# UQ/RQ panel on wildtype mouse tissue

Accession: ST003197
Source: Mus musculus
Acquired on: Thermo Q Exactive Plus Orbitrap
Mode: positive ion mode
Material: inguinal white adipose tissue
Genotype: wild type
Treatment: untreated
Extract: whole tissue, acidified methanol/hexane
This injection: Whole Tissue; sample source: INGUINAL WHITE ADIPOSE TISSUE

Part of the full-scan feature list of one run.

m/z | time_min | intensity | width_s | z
651.4 | 9.72 | 1.5e4 | 1 | -
831.6 | 9.72 | 1.5e4 | 3 | -
772.6 | 9.72 | 1.5e4 | 3 | 1
695.7 | 9.72 | 1.4e4 | 2 | -
675.7 | 9.72 | 1.4e4 | 1 | -
834.6 | 9.72 | 1.4e4 | 3 | -
666.8 | 9.72 | 1.3e4 | 2 | -
603.8 | 9.72 | 1.3e4 | 2 | -
629.8 | 9.72 | 1.2e4 | 1 | -
610.7 | 9.72 | 1.2e4 | 2 | -
715.7 | 9.72 | 1.1e4 | 2 | -
608.7 | 9.72 | 1.1e4 | 1 | -
765.7 | 9.72 | 1.1e4 | 2 | -
656.8 | 9.72 | 1.0e4 | 2 | -
740.6 | 9.72 | 9.4e3 | 3 | -
641.4 | 9.72 | 2.5e4 | 3 | -
678.5 | 9.72 | 2.5e4 | 2 | -
690.7 | 9.72 | 2.3e4 | 2 | 1
647.7 | 9.72 | 2.3e4 | 1 | -
658.0 | 9.72 | 2.1e4 | 2 | -
685.4 | 9.72 | 2.0e4 | 3 | -
692.7 | 9.72 | 1.9e4 | 2 | -
801.6 | 9.72 | 1.9e4 | 2 | -
657.7 | 9.72 | 1.8e4 | 2 | -
795.6 | 9.72 | 1.8e4 | 5 | -
696.7 | 9.72 | 1.7e4 | 2 | -
707.7 | 9.72 | 1.7e4 | 2 | -
660.7 | 9.72 | 1.7e4 | 2 | -
816.6 | 9.72 | 1.6e4 | 3 | -
859.7 | 9.72 | 1.6e4 | 5 | -
614.7 | 9.72 | 1.5e4 | 1 | -
799.6 | 9.72 | 1.4e4 | 2 | -
805.6 | 9.72 | 1.3e4 | 3 | -
822.6 | 9.72 | 1.3e4 | 3 | -
616.8 | 9.72 | 1.3e4 | 2 | -
771.6 | 9.72 | 1.3e4 | 4 | -
736.7 | 9.72 | 1.2e4 | 2 | -
602.7 | 9.72 | 1.2e4 | 1 | -
806.6 | 9.72 | 1.2e4 | 1 | -
807.6 | 9.72 | 1.1e4 | 3 | -
